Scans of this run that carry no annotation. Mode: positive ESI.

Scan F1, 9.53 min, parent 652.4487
(649.7413,78), (608.3959,109), (607.3901,281)
(552.3322,205), (551.3292,570), (496.2700,316)
(495.2647,1000), (440.2061,101), (439.2029,366)
(383.1405,96)

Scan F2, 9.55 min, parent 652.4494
(649.7397,262), (648.7391,85), (607.3915,237)
(552.3287,147), (551.3271,484), (497.2669,84)
(496.2671,296), (495.2629,1000), (439.2021,368)
(383.1377,110)

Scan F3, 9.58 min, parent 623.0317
(623.0313,574), (620.7047,1000), (558.0176,205)
(540.0068,552), (477.9888,220), (475.9906,137)
(455.9866,133), (413.9773,91), (393.9701,146)
(331.9535,92)

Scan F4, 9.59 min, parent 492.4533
(489.4038,1000), (475.2655,504), (334.8080,553)
(319.7549,521), (307.1107,585), (284.3235,846)
(274.7835,585), (242.2915,585), (153.0647,569)
(109.1059,569)

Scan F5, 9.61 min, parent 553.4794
(553.4799,1000), (551.6227,77), (550.6217,84)
(550.5937,86), (534.5967,25), (385.2896,29)
(356.3882,33), (300.3257,19), (297.3343,37)
(296.3311,153)

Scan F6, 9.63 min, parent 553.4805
(553.4805,1000), (551.6246,69), (550.6220,89)
(550.5918,99), (534.5950,26), (385.2893,16)
(356.3853,31), (296.3325,158), (282.2780,17)
(267.2686,24)

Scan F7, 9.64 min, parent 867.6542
(867.6526,1000), (848.4644,14), (603.5406,15)
(474.3166,12), (308.2659,58), (307.2612,29)
(271.1082,15), (219.1714,18), (177.1107,22)
(109.1030,12)

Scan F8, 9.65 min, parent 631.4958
(587.4424,162), (586.4388,401), (532.3842,42)
(531.3787,265), (530.3757,687), (476.3184,48)
(475.3159,275), (474.3132,1000), (419.2556,52)
(418.2501,211)

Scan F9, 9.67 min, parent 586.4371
(586.4352,76), (531.3778,116), (530.3729,314)
(476.3167,52), (475.3128,312), (474.3100,1000)
(419.2507,120), (418.2480,464), (362.1850,158)
(306.1227,45)

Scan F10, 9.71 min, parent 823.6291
(823.6248,1000), (739.5098,20), (601.4529,23)
(527.3422,29), (308.2669,18), (307.2647,35)
(261.1654,18), (221.1407,17), (209.1585,19)
(97.0698,17)

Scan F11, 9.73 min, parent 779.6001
(779.5997,1000), (721.4818,24), (598.4913,15)
(597.4833,23), (577.5154,12), (575.4919,13)
(308.2643,17), (307.2645,27), (184.0738,468)
(146.9830,66)

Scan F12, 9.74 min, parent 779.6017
(779.6003,1000), (722.4849,12), (721.4749,15)
(598.4870,14), (597.4824,34), (575.5025,21)
(308.2666,15), (307.2615,32), (184.0738,507)
(146.9811,51)

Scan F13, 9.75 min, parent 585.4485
(585.4497,1000), (583.6529,117), (583.4800,194)
(583.4276,116), (558.0153,90), (530.3709,295)
(474.3094,207), (471.3081,98), (418.2532,120)
(282.2870,109)

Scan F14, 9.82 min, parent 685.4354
(685.4377,1000), (630.3836,29), (629.3710,144)
(498.2838,80), (497.2772,285), (441.2191,37)
(424.2043,40), (423.2025,56), (308.2672,25)
(307.2671,52)

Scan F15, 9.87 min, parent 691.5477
(691.5490,1000), (523.3578,6), (309.2709,6)
(308.2656,9), (307.2658,10)

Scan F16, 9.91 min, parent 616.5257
(616.5247,1000), (614.5455,19), (614.4957,16)
(613.5414,16), (334.2687,21), (326.3718,17)
(292.2764,17), (282.2539,23), (261.1068,16)
(101.0801,17)

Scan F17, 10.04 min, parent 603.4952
(603.4952,1000), (601.5309,18), (435.3019,10)
(284.2870,6), (267.2642,9), (107.0758,5)

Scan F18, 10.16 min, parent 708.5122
(664.4548,227), (663.4520,514), (608.3925,299)
(607.3892,804), (553.3354,75), (552.3298,364)
(551.3273,1000), (496.2678,293), (495.2644,935)
(439.2040,172)

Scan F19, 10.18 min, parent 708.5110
(664.4569,210), (663.4531,471), (608.3931,323)
(607.3908,779), (553.3347,78), (552.3313,365)
(551.3279,1000), (496.2687,270), (495.2652,885)
(439.2024,172)

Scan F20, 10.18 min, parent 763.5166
(625.5146,120), (603.5313,89), (551.3245,52)
(185.0801,47), (184.0749,481), (164.0108,236)
(120.9666,76), (102.1301,418), (101.0728,1000)
(97.0788,51)

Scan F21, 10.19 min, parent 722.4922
(685.4348,1000), (664.4597,75), (663.4554,146)
(608.3944,120), (607.3906,341), (552.3303,163)
(551.3278,464), (496.2691,151), (495.2653,473)
(439.2043,106)

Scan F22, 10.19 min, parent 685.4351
(685.4350,1000)

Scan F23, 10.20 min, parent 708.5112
(664.4478,114), (663.4553,260), (608.4009,202)
(607.3914,629), (552.3288,431), (551.3271,1000)
(496.2691,209), (495.2629,901), (440.2061,73)
(439.2009,218)

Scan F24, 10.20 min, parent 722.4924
(685.4360,1000), (664.4564,101), (663.4487,184)
(608.3959,129), (607.3925,344), (552.3316,164)
(551.3265,483), (496.2703,118), (495.2644,497)
(439.2017,149)

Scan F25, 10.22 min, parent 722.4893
(685.4329,1000), (664.4589,70), (663.4508,162)
(608.3963,122), (607.3885,333), (552.3264,167)
(551.3267,542), (496.2676,186), (495.2643,562)
(439.2036,108)

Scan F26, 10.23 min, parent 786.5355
(663.4435,57), (608.3879,51), (607.3900,100)
(551.3297,118), (495.2635,92), (185.0765,75)
(184.0740,1000), (125.0858,35), (124.0883,309)
(123.0936,48)

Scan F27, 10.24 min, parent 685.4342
(685.4333,1000)

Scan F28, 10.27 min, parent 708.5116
(664.4568,200), (663.4525,509), (609.3984,76)
(608.3940,307), (607.3906,825), (552.3314,348)
(551.3279,1000), (496.2687,285), (495.2655,914)
(439.2039,174)

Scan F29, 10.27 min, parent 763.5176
(723.4975,114), (625.5176,251), (603.5321,136)
(265.2525,61), (185.0768,78), (184.0735,646)
(164.0092,402), (120.9684,212), (102.1301,134)
(101.0726,1000)

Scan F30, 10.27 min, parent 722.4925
(685.4362,1000), (664.4581,64), (663.4556,122)
(608.3959,101), (607.3915,270), (552.3304,119)
(551.3281,328), (496.2690,97), (495.2659,335)
(439.2033,60)

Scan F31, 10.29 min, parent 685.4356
(685.4354,1000)

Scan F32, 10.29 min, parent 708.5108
(664.4568,220), (663.4528,481), (609.3981,78)
(608.3949,353), (607.3909,790), (552.3318,356)
(551.3280,1000), (496.2672,260), (495.2656,902)
(439.2031,148)

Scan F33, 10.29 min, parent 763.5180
(723.4940,98), (626.5208,83), (625.5190,215)
(603.5317,217), (185.0757,66), (184.0739,869)
(164.0095,487), (120.9678,196), (102.1285,97)
(101.0727,1000)

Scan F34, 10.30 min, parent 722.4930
(686.4369,60), (685.4362,1000), (663.4574,117)
(608.3961,107), (607.3929,281), (552.3312,141)
(551.3286,350), (496.2673,118), (495.2656,378)
(439.2024,73)

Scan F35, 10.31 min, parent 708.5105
(664.4571,195), (663.4535,368), (608.3942,288)
(607.3906,720), (553.3337,65), (552.3318,325)
(551.3280,893), (496.2685,309), (495.2657,1000)
(439.2035,163)

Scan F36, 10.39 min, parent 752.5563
(752.5511,632), (750.5459,172), (710.5168,554)
(709.5165,1000), (613.5530,149), (611.5356,213)
(590.5591,375), (589.5535,510), (164.0086,807)
(120.9675,418)

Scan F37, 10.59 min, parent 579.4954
(579.4965,1000), (352.4038,31), (338.3768,32)
(328.3488,32), (301.3299,29), (300.3256,198)
(299.3049,31), (282.3185,28), (268.3047,28)
(177.0623,27)

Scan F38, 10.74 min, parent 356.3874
(354.4088,1000), (340.3634,30), (338.3790,39)
(244.2596,76), (239.0962,33), (229.2668,31)
(226.2501,106), (212.2357,29), (165.0525,32)
(144.1010,42)

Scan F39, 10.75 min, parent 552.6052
(552.6044,842), (550.6063,1000), (534.5938,124)
(357.3889,252), (356.3882,797), (338.3845,148)
(297.3348,198), (296.3331,633), (284.3331,126)
(267.2681,184)

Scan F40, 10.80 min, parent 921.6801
(921.6746,1000), (919.7290,357), (790.5410,69)
(784.4890,72), (626.4426,64), (625.4693,135)
(331.1900,229), (319.2214,149), (279.1165,65)
(245.1947,65)

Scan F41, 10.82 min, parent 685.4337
(685.4360,1000), (683.5853,138), (524.2279,67)
(505.3430,234), (437.3037,56), (331.1896,58)
(323.1384,179), (299.0691,60), (171.1207,59)
(161.1020,62)

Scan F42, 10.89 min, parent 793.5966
(793.5960,1000), (791.5396,116), (621.4844,189)
(514.3512,112), (513.3611,456), (491.3768,158)
(196.1075,134), (195.1015,235), (194.9999,199)
(184.0738,140)

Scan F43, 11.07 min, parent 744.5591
(605.5510,157), (604.5380,634), (603.5376,1000)
(339.2891,193), (267.2701,62), (266.2561,97)
(265.2579,234), (184.0754,116), (124.1235,107)
(95.0877,79)

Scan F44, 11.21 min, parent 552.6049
(550.5999,1000), (357.3975,321), (356.3852,771)
(339.3852,85), (338.3815,167), (297.3300,98)
(296.3303,646), (284.3355,129), (282.3155,153)
(127.1192,86)

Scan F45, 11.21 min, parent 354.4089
(354.4066,1000), (317.1312,49), (300.3199,53)
(172.1123,45)

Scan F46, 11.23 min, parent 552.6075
(552.6009,792), (550.6246,1000), (535.5869,79)
(357.3908,243), (356.3847,852), (338.3749,115)
(297.3367,85), (296.3323,253), (282.3190,86)
(267.2645,316)

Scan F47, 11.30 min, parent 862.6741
(862.6750,1000), (859.1819,56), (478.3381,46)
(427.2101,36), (339.1645,39), (297.0910,34)
(283.0217,40), (228.0467,51), (195.0974,38)
(104.1079,43)

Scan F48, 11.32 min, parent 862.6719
(862.6750,1000), (327.1768,50), (281.1116,59)
(177.0899,56), (115.9697,58)

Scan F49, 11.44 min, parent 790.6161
(788.5211,32), (724.6256,55), (723.6242,253)
(722.6273,543), (722.5267,28), (506.2603,27)
(420.2746,122), (186.0759,53), (185.0797,124)
(184.0723,1000)

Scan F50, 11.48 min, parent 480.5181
(480.5157,1000), (440.8469,22), (356.3944,80)
(338.3769,34), (256.3029,29), (256.2692,75)
(246.1828,22), (228.2318,125), (200.2002,46)
(146.9989,20)

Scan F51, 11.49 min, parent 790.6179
(724.6319,58), (723.6281,144), (722.6273,315)
(420.2687,103), (186.0791,29), (185.0755,110)
(184.0752,1000)

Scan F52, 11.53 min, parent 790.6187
(788.5150,73), (724.6347,53), (723.6223,248)
(722.6255,587), (420.2680,208), (362.2650,43)
(185.9938,44), (185.0777,139), (184.0745,1000)
(146.0208,37)

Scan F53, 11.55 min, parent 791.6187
(789.5168,183), (788.5318,132), (787.6039,71)
(724.6358,147), (723.6232,342), (722.6287,1000)
(506.2654,63), (420.2637,232), (185.0776,138)
(184.0743,920)

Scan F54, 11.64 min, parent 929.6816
(929.6878,1000), (650.4551,144), (649.4442,172)
(635.4830,43), (599.4457,51), (577.4928,47)
(332.2043,64), (331.1846,407), (291.1960,71)
(233.2293,41)

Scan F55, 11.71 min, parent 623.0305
(623.0261,425), (620.7095,1000), (558.0165,319)
(540.0043,760), (477.9875,216), (475.9850,234)
(455.9890,242), (393.9804,187), (301.3278,162)
(300.3234,497)

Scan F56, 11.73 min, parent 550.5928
(550.5878,1000), (548.5843,92), (356.3859,688)
(338.3786,111), (298.3155,152), (297.3466,120)
(296.3364,285), (284.3318,83), (267.2691,355)
(158.1538,69)

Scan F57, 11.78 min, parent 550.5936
(550.5881,1000), (534.5978,88), (357.3881,64)
(356.3877,458), (314.3112,64), (299.3235,76)
(298.3085,138), (296.3321,302), (280.3007,79)
(267.2670,90)

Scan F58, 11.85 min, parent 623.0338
(623.0327,935), (620.7093,1000), (558.0164,173)
(540.0046,846), (478.0037,364), (475.9919,366)
(455.9951,213), (415.9737,204), (413.9772,175)
(300.3233,549)

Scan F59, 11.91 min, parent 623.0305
(623.0338,742), (620.7055,1000), (558.0157,222)
(540.9966,132), (540.0062,692), (477.9836,209)
(475.9970,209), (415.9751,107), (413.9739,140)
(300.3271,372)

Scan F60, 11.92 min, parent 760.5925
(693.6097,49), (692.6148,120), (506.2586,23)
(415.3158,26), (186.0807,24), (185.0746,120)
(184.0734,1000), (164.0544,21), (164.0102,41)

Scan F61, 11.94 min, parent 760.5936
(694.6325,29), (693.6214,90), (692.6315,179)
(621.5062,33), (237.1040,22), (186.0816,29)
(185.0744,102), (184.0734,1000), (164.0080,25)
(146.9838,20)

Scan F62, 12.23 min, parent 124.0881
(124.0887,1000), (122.0963,92), (107.0635,292)
(96.0471,49)

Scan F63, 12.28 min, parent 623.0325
(623.0327,1000), (558.0170,288), (541.0080,148)
(540.0057,937), (477.9883,393), (475.9940,238)
(455.9865,261), (413.9771,155), (393.9696,257)
(331.9562,132)

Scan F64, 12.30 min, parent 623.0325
(623.0310,886), (558.0164,285), (541.0079,120)
(540.0058,1000), (477.9903,379), (475.9942,251)
(455.9855,179), (415.9700,135), (413.9742,125)
(393.9704,211)

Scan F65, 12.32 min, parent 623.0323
(623.0314,888), (558.0176,303), (541.0096,112)
(540.0059,1000), (477.9888,371), (475.9935,208)
(455.9884,172), (415.9722,132), (413.9747,160)
(393.9705,170)

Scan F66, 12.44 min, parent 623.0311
(623.0318,1000), (558.0162,310), (540.0052,982)
(477.9875,362), (475.9923,227), (455.9869,179)
(415.9736,120), (413.9779,122), (393.9709,199)
(331.9527,123)

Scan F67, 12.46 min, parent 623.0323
(623.0314,1000), (558.0159,330), (541.0085,107)
(540.0059,932), (477.9883,360), (475.9929,213)
(455.9858,153), (415.9717,133), (413.9763,131)
(393.9702,202)

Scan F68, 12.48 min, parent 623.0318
(623.0322,988), (558.0179,318), (540.0063,1000)
(477.9898,389), (475.9937,216), (455.9871,208)
(415.9727,143), (413.9767,140), (393.9706,228)
(331.9538,137)

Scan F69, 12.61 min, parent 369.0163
(355.9528,601), (300.9861,638), (290.2124,521)
(271.9328,516), (270.9813,580), (254.9218,580)
(250.9337,585), (247.9274,1000), (214.9207,526)
(124.0859,761)

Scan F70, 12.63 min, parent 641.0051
(622.0283,87), (603.0323,233), (602.0240,1000)
(546.6510,68), (539.9999,113), (520.0075,72)
(445.2587,91), (258.9195,70), (230.8895,70)
(208.9798,69)

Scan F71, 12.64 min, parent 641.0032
(641.0101,111), (622.0287,128), (619.9566,49)
(603.0189,75), (602.0230,1000), (539.9959,51)
(518.0068,48), (373.9654,49), (284.9147,45)
(252.9422,48)

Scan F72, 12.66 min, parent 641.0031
(641.0013,124), (622.0195,107), (603.0258,88)
(602.0233,1000), (590.8904,47), (582.0125,92)
(539.0660,53), (538.0002,60), (518.0009,63)
(385.2053,50)

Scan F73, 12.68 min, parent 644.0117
(644.0114,668), (622.0314,230), (603.0289,102)
(602.0248,1000), (582.0014,110), (517.9967,87)
(459.8251,70), (455.9992,68), (351.9670,69)
(300.9905,83)

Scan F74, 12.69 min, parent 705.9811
(705.9815,439), (645.0112,147), (644.0133,1000)
(622.0312,226), (603.0219,101), (602.0206,365)
(600.8979,82), (593.9186,98), (582.0122,84)
(539.9965,100)

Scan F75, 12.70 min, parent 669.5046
(659.9638,36), (648.9675,45), (629.4898,38)
(624.0453,55), (623.0349,146), (622.0319,1000)
(602.0222,212), (601.9410,38), (582.0101,54)
(520.0040,48)

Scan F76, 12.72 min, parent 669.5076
(648.9972,81), (624.0386,53), (623.0274,194)
(622.0302,1000), (603.0229,67), (602.0245,316)
(582.0172,75), (540.0021,164), (477.9928,87)
(173.0262,52)

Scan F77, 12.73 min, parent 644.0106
(644.0143,767), (640.9993,92), (603.0192,186)
(602.0220,1000), (582.0167,191), (540.9925,83)
(540.0056,113), (521.9906,116), (518.0044,90)
(250.9397,121)

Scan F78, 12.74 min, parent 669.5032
(657.9822,66), (648.9849,66), (641.0085,101)
(623.0440,158), (622.0333,1000), (621.9736,84)
(603.0300,84), (602.0241,654), (540.0128,157)
(471.1802,70)

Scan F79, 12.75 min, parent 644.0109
(644.0112,1000), (639.9854,109), (622.0250,98)
(617.9731,165), (603.0347,130), (602.0233,777)
(582.0162,102), (541.9982,102), (540.0151,85)
(393.9708,102)

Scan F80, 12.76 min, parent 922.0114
(922.0153,1000), (661.6370,40), (646.0989,44)
(644.0248,46), (622.0282,282), (620.3532,38)
(312.8854,49), (305.1744,40), (266.8981,42)
(250.9320,43)

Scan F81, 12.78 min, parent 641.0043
(641.0000,56), (622.0319,58), (603.0260,90)
(602.0253,1000), (583.0117,27), (582.0014,41)
(541.9926,27), (540.0002,29), (538.0099,54)
(517.9927,40)

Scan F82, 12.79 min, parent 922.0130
(922.0131,1000), (836.3199,63), (623.3779,49)
(622.0392,194), (599.1366,49), (586.7255,50)
(498.4117,66), (486.6908,44), (319.1555,42)
(297.9130,44)

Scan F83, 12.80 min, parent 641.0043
(640.9962,81), (622.0353,64), (604.0275,48)
(603.0281,188), (602.0260,1000), (582.0202,60)
(562.0084,34), (540.0014,56), (538.0194,58)
(518.0086,34)

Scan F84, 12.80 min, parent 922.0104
(922.0170,1000), (773.9498,45), (766.7368,41)
(622.0291,193), (533.8254,40), (466.9153,36)
(329.2023,39), (301.1370,43), (169.0360,35)
(125.0390,35)

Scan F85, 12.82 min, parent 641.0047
(640.9975,95), (637.9675,42), (622.0205,28)
(604.0450,22), (603.0314,98), (602.0203,1000)
(582.0157,92), (562.0069,30), (540.0023,39)
(518.0032,45)

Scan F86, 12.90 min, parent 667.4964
(638.9703,47), (623.0383,154), (622.0248,1000)
(602.0267,334), (582.0427,45), (582.0109,61)
(562.0146,40), (540.0056,117), (519.9971,60)
(477.9870,62)

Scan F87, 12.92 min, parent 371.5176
(355.9633,911), (354.9546,714), (311.8592,750)
(303.0070,741), (290.9814,946), (270.9714,706)
(247.9231,1000), (221.8620,759), (123.1149,669)

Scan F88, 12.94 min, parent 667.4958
(648.9927,65), (638.9675,38), (624.0468,40)
(623.0313,149), (622.0294,1000), (604.0447,46)
(603.0235,69), (602.0250,310), (540.0043,108)
(517.9977,37)

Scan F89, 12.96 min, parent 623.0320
(623.0307,925), (558.0161,332), (540.0045,1000)
(477.9885,408), (475.9923,238), (455.9869,194)
(415.9724,135), (413.9753,154), (393.9700,206)
(331.9532,132)

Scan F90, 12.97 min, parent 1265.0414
(921.4683,39), (879.4052,43), (812.6771,43)
(646.0096,65), (645.0053,184), (644.0113,1000)
(631.8515,43), (622.0253,344), (582.7821,38)
(309.1861,46)

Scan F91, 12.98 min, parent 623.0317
(623.0323,983), (558.0162,368), (541.0078,127)
(540.0061,1000), (477.9891,428), (475.9933,276)
(455.9862,227), (415.9722,140), (413.9766,146)
(393.9691,242)

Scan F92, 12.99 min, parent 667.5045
(649.0003,50), (623.0379,151), (622.0308,1000)
(603.0373,38), (602.0212,326), (558.0195,36)
(541.0135,54), (540.0117,141), (477.9973,62)
(332.9312,36)

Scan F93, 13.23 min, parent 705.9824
(705.9800,495), (685.9929,66), (658.0073,53)
(645.0032,105), (644.0175,1000), (622.0272,62)
(618.7524,64), (603.0235,66), (602.0208,389)
(582.0244,99)

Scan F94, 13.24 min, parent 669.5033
(649.0147,46), (624.0437,46), (623.0398,202)
(622.0297,1000), (602.0152,271), (582.0225,52)
(576.4181,49), (541.0358,48), (540.0074,94)
(349.0372,66)

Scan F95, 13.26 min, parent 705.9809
(705.9834,671), (685.9931,131), (645.0172,241)
(644.0108,1000), (622.0328,119), (602.0240,602)
(548.9547,71), (518.0071,85), (455.9961,81)
(366.9971,66)

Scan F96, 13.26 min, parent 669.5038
(648.9653,61), (623.0352,233), (622.0269,1000)
(603.0370,76), (602.0179,227), (583.0129,47)
(582.0093,55), (542.0132,60), (540.0065,127)
(519.9992,44)

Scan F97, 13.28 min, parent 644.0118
(644.0058,1000), (637.9717,119), (603.0197,189)
(602.0220,685), (582.0112,185), (538.0208,77)
(518.0069,151), (455.9874,85), (435.9926,73)
(433.9849,70)

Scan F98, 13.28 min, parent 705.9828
(705.9801,370), (685.9597,100), (677.9846,48)
(646.0313,48), (645.0131,128), (644.0138,1000)
(622.0335,140), (603.0056,52), (602.0181,282)
(582.0224,79)

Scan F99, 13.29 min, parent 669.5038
(624.0309,50), (623.0686,50), (623.0219,220)
(622.0291,1000), (602.0200,320), (582.0028,46)
(540.0017,98), (477.9886,63), (457.9761,91)
(134.0370,52)

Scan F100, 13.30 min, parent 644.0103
(644.0089,1000), (640.9987,112), (637.9857,88)
(603.0191,155), (602.0253,633), (582.0307,77)
(540.0051,76), (538.0172,91), (501.9992,69)
(455.9891,93)

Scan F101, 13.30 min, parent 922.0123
(922.0146,1000), (789.9990,46), (643.9954,71)
(622.0374,104), (537.3498,38), (440.0010,38)
(240.9171,43), (213.0427,43)

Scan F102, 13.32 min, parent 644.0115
(644.0071,1000), (639.9714,89), (622.0202,83)
(617.9625,80), (603.0202,127), (602.0262,978)
(583.0134,81), (582.0148,178), (538.0063,72)
(319.1914,77)

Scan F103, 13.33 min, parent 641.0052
(637.9703,65), (603.0359,135), (602.0277,1000)
(588.9907,36), (582.0195,112), (562.0170,40)
(540.0084,48), (538.0077,35), (456.0024,46)
(393.9727,46)

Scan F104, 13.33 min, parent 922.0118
(922.0234,1000), (676.6588,38), (623.0305,63)
(622.0297,113), (602.0203,38), (305.1725,58)
(299.0215,38), (276.9669,38), (206.9324,49)
(199.0786,41)

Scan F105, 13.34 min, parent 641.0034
(641.0013,108), (637.9824,38), (604.0439,37)
(603.0246,140), (602.0225,1000), (582.0084,68)
(539.9976,66), (331.9546,47), (288.9384,33)
(279.1103,32)

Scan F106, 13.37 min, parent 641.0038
(640.9960,196), (637.9688,48), (617.9605,46)
(604.0417,67), (603.0293,192), (602.0237,1000)
(582.0172,59), (540.0097,60), (520.0044,90)
(455.9833,60)

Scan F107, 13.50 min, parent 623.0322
(623.0317,982), (558.0162,361), (541.0069,122)
(540.0065,1000), (477.9885,401), (475.9927,264)
(455.9873,196), (415.9722,146), (413.9778,153)
(393.9704,233)

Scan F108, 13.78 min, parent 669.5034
(648.9824,111), (623.0250,139), (622.0270,1000)
(602.0116,159), (562.0066,62), (558.0160,74)
(540.0128,180), (353.9443,54), (351.9760,83)
(337.2027,63)

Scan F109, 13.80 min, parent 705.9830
(705.9809,530), (685.9887,102), (659.9588,57)
(645.0276,161), (644.0137,1000), (603.0040,100)
(602.0203,586), (582.0027,55), (553.9537,108)
(538.0054,62)

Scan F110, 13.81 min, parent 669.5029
(649.9727,82), (641.4949,92), (624.0327,104)
(623.0296,199), (622.0358,1000), (602.0244,241)
(440.0424,67), (385.8352,72), (348.8763,65)
(321.0120,60)

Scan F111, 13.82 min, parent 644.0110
(644.0140,1000), (641.0106,118), (637.9832,71)
(619.9558,70), (617.9666,70), (603.0274,111)
(602.0270,883), (582.0244,164), (518.0007,110)
(296.9350,64)

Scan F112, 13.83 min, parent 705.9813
(705.9864,485), (685.9872,103), (645.0161,217)
(644.0173,1000), (643.9310,60), (622.0340,109)
(602.0267,348), (582.0253,98), (331.2199,93)
(331.0072,70)

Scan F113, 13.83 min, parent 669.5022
(649.4933,64), (640.9935,120), (623.0314,215)
(622.0289,1000), (603.0369,103), (602.0213,344)
(540.0018,91), (539.8334,68), (519.9901,68)
(386.9644,74)

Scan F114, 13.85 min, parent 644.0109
(644.0131,592), (637.9695,96), (617.9583,69)
(602.0211,1000), (582.0167,153), (562.0292,80)
(540.0121,101), (520.0103,80), (393.9749,64)
(291.9748,59)

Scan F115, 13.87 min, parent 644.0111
(644.0142,1000), (639.9820,67), (603.0195,193)
(602.0215,938), (582.0164,90), (562.0012,67)
(540.0023,128), (522.0018,67), (517.9948,79)
(455.9848,125)

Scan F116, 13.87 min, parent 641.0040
(622.0321,25), (604.0101,25), (603.0220,150)
(602.0203,1000), (582.0138,100), (540.0114,34)
(519.9893,30), (305.9254,29), (301.0063,34)
(294.9393,25)

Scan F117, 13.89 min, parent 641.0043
(641.0109,29), (622.0265,56), (603.0276,145)
(602.0208,1000), (582.0274,81), (540.0019,79)
(518.0062,70), (331.2067,42), (295.9355,27)
(125.9999,37)

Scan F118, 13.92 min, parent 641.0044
(641.0095,176), (622.0354,50), (603.0245,240)
(602.0206,1000), (582.0234,58), (562.0109,64)
(540.0158,61), (538.0129,51), (518.0154,63)
(455.9891,50)

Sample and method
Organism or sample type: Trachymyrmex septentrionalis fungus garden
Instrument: maXis
Run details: material: fungus garden; method: C18 reversed phase, ESI positive, maXis Q-TOF; extract: dichloromethane:methanol 2:1
Project: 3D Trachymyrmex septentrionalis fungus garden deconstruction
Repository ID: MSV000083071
